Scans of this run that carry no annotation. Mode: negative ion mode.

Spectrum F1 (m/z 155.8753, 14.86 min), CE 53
LARGE: 57.9755 128.1788 155.8753
SMALL: 56.3701 56.6029 58.8194 64.7348 66.5096 70.2542 74.5880 142.2451 143.3951 154.0944

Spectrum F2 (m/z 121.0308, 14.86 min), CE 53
LARGE: 53.3125 61.8427 63.1699 63.7960 65.5254 66.6653 67.1716 85.0845 96.0341 97.5878 121.0309
SMALL: 54.7912 86.5334

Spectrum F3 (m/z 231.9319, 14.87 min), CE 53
LARGE: 58.6341 64.3275 68.9410 71.9452 83.0294 119.6167

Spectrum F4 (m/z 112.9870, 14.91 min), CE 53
LARGE: 68.9958
SMALL: 67.0918 85.0304 91.9758 110.9931

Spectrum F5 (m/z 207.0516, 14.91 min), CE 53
LARGE: 68.3514 73.0296 74.6288 124.7826 161.0473 163.0465

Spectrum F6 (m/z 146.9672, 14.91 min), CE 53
LARGE: 61.9882
SMALL: 51.5116 64.8671 89.0250 94.6453 96.2334 115.7046

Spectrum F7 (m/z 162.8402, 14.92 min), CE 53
LARGE: 65.6941 67.0655 79.2920 91.4961

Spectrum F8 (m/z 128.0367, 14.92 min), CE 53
LARGE: 87.8204 91.9748 106.1585 128.0373

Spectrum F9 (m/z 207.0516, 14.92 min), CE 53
LARGE: 69.5626 86.2908 107.0273 109.6046 184.2309 198.4636

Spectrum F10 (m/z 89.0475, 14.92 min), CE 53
LARGE: 71.0139 87.0096
SMALL: 72.9932

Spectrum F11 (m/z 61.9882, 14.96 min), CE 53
LARGE: 61.9883

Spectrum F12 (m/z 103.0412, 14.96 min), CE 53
LARGE: 57.0345 59.0138 73.0297 83.9591 103.0412

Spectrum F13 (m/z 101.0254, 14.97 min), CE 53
LARGE: 55.9955 59.0137 73.0300 94.0276 96.0611 101.0252

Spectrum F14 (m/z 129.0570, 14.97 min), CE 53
LARGE: 51.1419 60.3541 69.0982 77.8078 84.9437 85.9177 103.6440 110.7726

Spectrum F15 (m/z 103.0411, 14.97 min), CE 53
LARGE: 58.6973 62.4872 73.0529 82.3902

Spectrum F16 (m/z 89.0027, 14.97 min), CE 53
LARGE: 71.0140 87.0095

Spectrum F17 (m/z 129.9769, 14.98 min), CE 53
LARGE: 61.9884 64.1127 72.6274 77.8071 117.6764 128.2325

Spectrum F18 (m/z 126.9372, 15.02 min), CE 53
LARGE: 67.2073 81.4142 82.9466 91.9735 99.1058

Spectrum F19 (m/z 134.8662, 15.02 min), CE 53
LARGE: 134.8665
SMALL: 64.0828 73.8819 75.0090 89.0251 103.1208

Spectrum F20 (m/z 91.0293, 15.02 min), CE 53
LARGE: 56.9116 61.3342 64.2758 91.0295

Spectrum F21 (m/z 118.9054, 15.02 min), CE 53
LARGE: 62.6444 73.6027 74.2953 83.3085

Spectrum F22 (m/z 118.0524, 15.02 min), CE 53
LARGE: 51.6957 64.5307 74.0252 114.2388

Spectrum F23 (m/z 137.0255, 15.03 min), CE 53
LARGE: 93.0354 137.0256
SMALL: 101.9353

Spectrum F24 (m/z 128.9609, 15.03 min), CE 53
LARGE: 58.1412 63.4367 66.3343 69.2914 84.9439

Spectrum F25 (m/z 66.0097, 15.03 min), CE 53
LARGE: 66.0097
SMALL: 54.1734 61.3254 64.3306

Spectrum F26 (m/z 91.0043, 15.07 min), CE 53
LARGE: 57.0907 63.6894 71.8169 83.5944

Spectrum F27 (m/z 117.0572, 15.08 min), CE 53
LARGE: 89.1194 91.0230 99.9267

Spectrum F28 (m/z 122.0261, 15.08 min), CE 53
LARGE: 53.0628 103.4638 122.0259

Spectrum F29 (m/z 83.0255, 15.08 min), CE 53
LARGE: 50.4665 55.8317 61.0201 62.0721 73.4860 81.4823 83.0256

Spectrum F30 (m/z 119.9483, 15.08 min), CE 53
LARGE: 61.9881
SMALL: 60.9658 61.9856 67.6436

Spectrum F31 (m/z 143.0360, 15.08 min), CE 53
LARGE: 65.3804 72.3359 87.0097 94.2058 105.2894

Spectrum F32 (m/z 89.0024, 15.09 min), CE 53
LARGE: 71.0139 87.0093

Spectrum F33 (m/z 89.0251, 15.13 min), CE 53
LARGE: 89.0251
SMALL: 71.0139 87.0094

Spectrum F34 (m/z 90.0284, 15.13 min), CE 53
LARGE: 90.0284
SMALL: 50.0539 50.7262 54.7885 55.2935 55.4582 71.5377 71.7338

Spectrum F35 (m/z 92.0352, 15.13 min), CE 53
LARGE: 92.0353
SMALL: 51.4121 57.2855 60.1754 61.3694 68.0666 74.8331

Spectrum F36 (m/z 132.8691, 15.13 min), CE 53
LARGE: 132.8692
SMALL: 50.3878 52.8624 61.9848 64.4855

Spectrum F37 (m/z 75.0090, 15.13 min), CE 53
LARGE: 75.0090
SMALL: 55.3740 72.9934

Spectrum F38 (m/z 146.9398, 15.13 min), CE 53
LARGE: 61.9883

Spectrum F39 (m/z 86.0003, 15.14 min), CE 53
LARGE: 67.0529 70.7953 76.0786 86.0002

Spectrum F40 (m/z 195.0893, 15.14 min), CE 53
LARGE: 57.9525 75.0090 81.0461 119.1048 193.0560

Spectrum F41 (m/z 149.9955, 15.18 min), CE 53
LARGE: 56.9962 74.8905 86.4997 135.7735 138.2381 149.9948

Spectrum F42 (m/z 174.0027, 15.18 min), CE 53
LARGE: 61.9883
SMALL: 89.0252 91.9755 103.9158 117.0985

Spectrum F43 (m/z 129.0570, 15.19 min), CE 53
LARGE: 57.9195 74.9938 85.0668 91.9734 102.9900
SMALL: 52.9294

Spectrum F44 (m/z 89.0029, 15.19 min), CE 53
LARGE: 71.0139 87.0094

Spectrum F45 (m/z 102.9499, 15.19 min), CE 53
LARGE: 57.0343 59.0137 65.9653 73.0295

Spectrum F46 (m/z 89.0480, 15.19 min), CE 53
LARGE: 71.0139 87.0093

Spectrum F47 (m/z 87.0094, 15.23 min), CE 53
LARGE: 52.5849 55.6516 61.7528 70.4137 75.7175 84.5937 87.0093

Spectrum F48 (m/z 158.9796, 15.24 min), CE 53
LARGE: 59.0138 73.0296 93.9835 104.9875 107.0608 127.8992 132.9825

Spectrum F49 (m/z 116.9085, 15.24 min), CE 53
LARGE: 55.6671 70.3571 71.0505 79.3588 86.5333 99.9271

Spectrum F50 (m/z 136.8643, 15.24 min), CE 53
LARGE: 69.6991 88.9960 93.0355 136.8642
SMALL: 55.1107 64.6425

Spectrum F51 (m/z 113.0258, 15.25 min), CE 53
LARGE: 68.9957
SMALL: 57.0813 76.0216 94.0166 100.9634

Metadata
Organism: Rattus norvegicus
Instrument: Thermo Q Exactive Orbitrap
Preparation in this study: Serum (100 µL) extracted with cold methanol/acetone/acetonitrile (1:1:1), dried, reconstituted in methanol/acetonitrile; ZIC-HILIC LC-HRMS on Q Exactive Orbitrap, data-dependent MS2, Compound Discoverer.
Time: 3 weeks treatment
Material: serum
Health: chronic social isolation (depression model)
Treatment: vehicle (saline)
Run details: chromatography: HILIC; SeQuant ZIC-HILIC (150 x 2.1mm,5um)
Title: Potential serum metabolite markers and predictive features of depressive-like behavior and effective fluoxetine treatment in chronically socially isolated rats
